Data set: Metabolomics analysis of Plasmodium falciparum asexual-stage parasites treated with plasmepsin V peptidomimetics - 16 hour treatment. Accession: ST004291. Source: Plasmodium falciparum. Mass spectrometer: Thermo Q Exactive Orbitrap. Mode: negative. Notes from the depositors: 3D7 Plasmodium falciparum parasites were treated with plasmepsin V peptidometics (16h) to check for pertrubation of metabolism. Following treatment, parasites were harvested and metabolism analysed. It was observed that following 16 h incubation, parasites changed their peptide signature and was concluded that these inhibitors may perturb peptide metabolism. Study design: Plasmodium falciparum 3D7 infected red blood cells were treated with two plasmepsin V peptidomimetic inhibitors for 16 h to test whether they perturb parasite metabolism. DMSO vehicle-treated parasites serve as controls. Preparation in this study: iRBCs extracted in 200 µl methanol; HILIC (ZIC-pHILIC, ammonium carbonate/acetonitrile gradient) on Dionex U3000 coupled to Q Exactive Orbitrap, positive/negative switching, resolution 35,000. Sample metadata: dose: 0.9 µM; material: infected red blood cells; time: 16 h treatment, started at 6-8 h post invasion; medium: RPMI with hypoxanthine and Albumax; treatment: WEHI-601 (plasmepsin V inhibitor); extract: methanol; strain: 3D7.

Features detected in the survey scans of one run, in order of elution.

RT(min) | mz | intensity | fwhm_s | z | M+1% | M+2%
3.59 | 944.527 | 1.6e5 | 11 | - | - | -
3.59 | 93.063 | 1.6e5 | 4 | - | - | -
3.59 | 87.728 | 8.1e4 | 14 | - | - | -
3.61 | 493.336 | 2.2e5 | 7 | - | - | -
3.61 | 380.255 | 1.8e5 | 7 | - | - | -
3.61 | 735.534 | 1.7e5 | 8 | - | - | -
3.61 | 352.240 | 1.0e5 | 5 | - | - | -
3.61 | 912.571 | 8.9e4 | 6 | - | - | -
3.62 | 693.452 | 2.7e5 | 9 | - | - | -
3.62 | 537.890 | 2.4e5 | 6 | - | - | -
3.62 | 914.480 | 2.0e5 | 6 | - | - | -
3.62 | 822.534 | 2.0e5 | 6 | - | - | -
3.62 | 727.457 | 1.9e5 | 12 | - | - | -
3.62 | 89.835 | 9.2e4 | 10 | - | - | -
3.64 | 93.176 | 2.7e5 | 6 | - | - | -
3.64 | 93.063 | 2.1e5 | 6 | - | - | -
3.64 | 375.225 | 1.2e5 | 7 | - | - | -
3.64 | 473.281 | 9.8e4 | 13 | - | - | -
3.64 | 479.320 | 9.3e4 | 6 | - | - | -
3.65 | 913.584 | 2.3e5 | 8 | - | - | -
3.65 | 670.458 | 2.3e5 | 12 | - | - | -
3.65 | 411.769 | 2.3e5 | 10 | - | - | -
3.65 | 87.394 | 2.0e5 | 11 | - | - | -
3.65 | 92.725 | 1.9e5 | 12 | - | - | -
3.65 | 92.615 | 1.6e5 | 9 | - | - | -
3.65 | 92.501 | 1.2e5 | 12 | - | - | -
3.65 | 781.483 | 1.0e5 | 6 | - | - | -
3.67 | 1003.690 | 2.3e5 | 10 | - | - | -
3.67 | 87.730 | 2.0e5 | 8 | - | - | -
3.67 | 910.556 | 1.3e5 | 9 | - | - | -
3.67 | 184.960 | 1.3e5 | 17 | - | - | -
3.67 | 95.282 | 8.2e4 | 8 | - | - | -
3.68 | 419.780 | 2.6e5 | 5 | - | - | -
3.68 | 872.509 | 2.5e5 | 13 | - | - | -
3.68 | 98.397 | 2.4e5 | 8 | - | - | -
3.68 | 373.169 | 2.2e5 | 11 | - | - | -
3.68 | 309.173 | 2.2e5 | 12 | - | - | -
3.68 | 709.521 | 2.2e5 | 5 | - | - | -
3.68 | 417.212 | 1.3e5 | 9 | - | - | -
3.68 | 92.949 | 1.1e5 | 6 | - | - | -
